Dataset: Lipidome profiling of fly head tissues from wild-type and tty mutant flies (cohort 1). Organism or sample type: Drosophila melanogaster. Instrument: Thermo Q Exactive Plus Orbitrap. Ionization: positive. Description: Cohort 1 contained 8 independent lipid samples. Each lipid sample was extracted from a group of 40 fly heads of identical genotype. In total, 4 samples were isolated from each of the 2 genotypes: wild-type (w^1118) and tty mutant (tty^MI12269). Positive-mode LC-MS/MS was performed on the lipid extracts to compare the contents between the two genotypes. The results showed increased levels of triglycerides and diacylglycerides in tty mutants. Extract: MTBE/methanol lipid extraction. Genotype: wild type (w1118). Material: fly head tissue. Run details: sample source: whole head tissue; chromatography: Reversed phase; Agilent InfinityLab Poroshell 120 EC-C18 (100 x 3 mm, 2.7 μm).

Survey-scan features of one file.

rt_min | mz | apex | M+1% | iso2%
12.18 | 686.475 | 1.3e5 | - | -
12.18 | 880.572 | 1.3e5 | - | -
12.18 | 750.600 | 1.1e5 | - | -
12.18 | 442.327 | 1.0e5 | - | -
12.18 | 582.436 | 9.6e4 | - | -
12.18 | 566.913 | 6.4e4 | - | -
12.18 | 680.488 | 5.3e4 | - | -
12.19 | 317.245 | 4.4e5 | - | -
12.19 | 828.552 | 3.3e5 | - | -
12.19 | 303.304 | 3.0e5 | 29 | -
12.19 | 540.326 | 2.9e5 | - | -
12.19 | 523.472 | 2.5e5 | 44 | -
12.19 | 904.590 | 1.7e5 | - | -
12.19 | 329.243 | 1.2e5 | - | -
12.19 | 301.141 | 1.1e5 | - | -
12.19 | 862.640 | 9.9e4 | - | -
12.19 | 574.539 | 9.4e4 | - | -
12.19 | 384.397 | 8.9e4 | - | -
12.19 | 454.282 | 8.8e4 | - | -
12.19 | 460.436 | 6.3e4 | - | -
12.19 | 699.476 | 6.2e4 | - | -
12.19 | 414.269 | 5.5e4 | - | -
12.20 | 883.521 | 3.5e5 | - | -
12.20 | 863.524 | 1.4e5 | - | -
12.20 | 456.405 | 1.2e5 | - | -
12.20 | 812.505 | 1.1e5 | 77 | -
12.20 | 857.565 | 1.1e5 | - | -
12.20 | 608.485 | 8.2e4 | - | -
12.20 | 356.352 | 7.8e4 | - | -
12.20 | 902.557 | 6.8e4 | - | -
12.20 | 610.405 | 6.2e4 | - | -
12.20 | 371.204 | 6.2e4 | - | -
12.21 | 575.551 | 9.1e4 | - | -
12.21 | 774.564 | 8.7e4 | - | -
12.21 | 960.653 | 8.0e4 | - | -
12.21 | 807.548 | 5.8e4 | - | -
12.21 | 371.391 | 5.6e4 | - | -
12.21 | 371.101 | 5.0e4 | - | -
12.22 | 831.499 | 4.0e5 | - | -
12.22 | 367.357 | 2.3e5 | - | -
12.22 | 451.426 | 1.9e5 | - | -
12.22 | 602.513 | 1.9e5 | - | -
12.22 | 446.249 | 1.1e5 | - | -
12.22 | 303.299 | 7.1e4 | - | -
12.22 | 890.575 | 7.0e4 | - | -
12.22 | 331.002 | 6.7e4 | - | -
12.22 | 790.522 | 6.0e5 | 44 | 12
12.22 | 864.559 | 4.8e5 | - | -
12.22 | 745.501 | 4.5e5 | - | -
12.22 | 322.318 | 4.4e5 | - | -
12.22 | 778.523 | 3.0e5 | 56 | -
12.22 | 525.306 | 2.4e5 | - | -
12.22 | 854.538 | 2.4e5 | 52 | -
12.22 | 862.520 | 2.4e5 | - | -
12.22 | 662.475 | 2.1e5 | - | -
12.22 | 847.533 | 2.1e5 | - | -
12.22 | 396.395 | 1.9e5 | - | -
12.22 | 838.507 | 1.5e5 | 64 | -
12.22 | 808.514 | 1.5e5 | - | -
12.22 | 377.301 | 1.5e5 | - | -
12.22 | 842.545 | 1.4e5 | - | -
12.22 | 797.517 | 1.2e5 | - | -
12.22 | 768.487 | 1.1e5 | - | -
12.22 | 747.499 | 1.1e5 | - | -
12.22 | 398.418 | 9.3e4 | - | -
12.22 | 745.941 | 8.8e4 | - | -
12.22 | 652.457 | 8.5e4 | - | -
12.22 | 946.638 | 8.2e4 | - | -
12.22 | 756.517 | 7.7e4 | - | -
12.22 | 366.139 | 6.2e4 | - | -
12.22 | 326.253 | 5.9e4 | - | -
12.22 | 467.446 | 5.4e4 | - | -
12.23 | 861.637 | 2.4e5 | - | -
12.23 | 568.357 | 2.3e5 | 46 | -
12.23 | 388.414 | 2.2e5 | - | -
12.23 | 712.512 | 1.9e5 | 49 | -
12.23 | 880.553 | 1.6e5 | - | -
12.23 | 736.476 | 1.6e5 | - | -
12.23 | 829.541 | 1.5e5 | - | -
12.23 | 383.352 | 1.4e5 | - | -
12.23 | 780.671 | 1.3e5 | 77 | -
12.23 | 750.528 | 1.1e5 | 44 | -
12.23 | 787.926 | 1.1e5 | 112 | -
12.23 | 704.691 | 1.0e5 | 57 | -
12.23 | 375.305 | 9.4e4 | - | -
12.23 | 358.332 | 7.3e4 | - | -
12.23 | 563.916 | 7.1e4 | - | -
12.23 | 802.652 | 6.5e4 | - | -
12.23 | 354.336 | 5.3e4 | - | -
12.23 | 398.363 | 5.3e4 | - | -
12.24 | 465.319 | 2.5e5 | 28 | -
12.24 | 805.937 | 1.5e5 | 93 | -
12.24 | 363.228 | 1.0e5 | - | -
12.24 | 355.368 | 8.6e4 | - | -
12.24 | 396.334 | 7.8e4 | - | -
12.24 | 354.285 | 5.9e4 | - | -
12.25 | 303.296 | 5.6e4 | - | -
12.26 | 865.563 | 2.1e5 | - | -
12.26 | 384.383 | 1.7e5 | - | -
12.26 | 772.521 | 1.6e5 | - | -
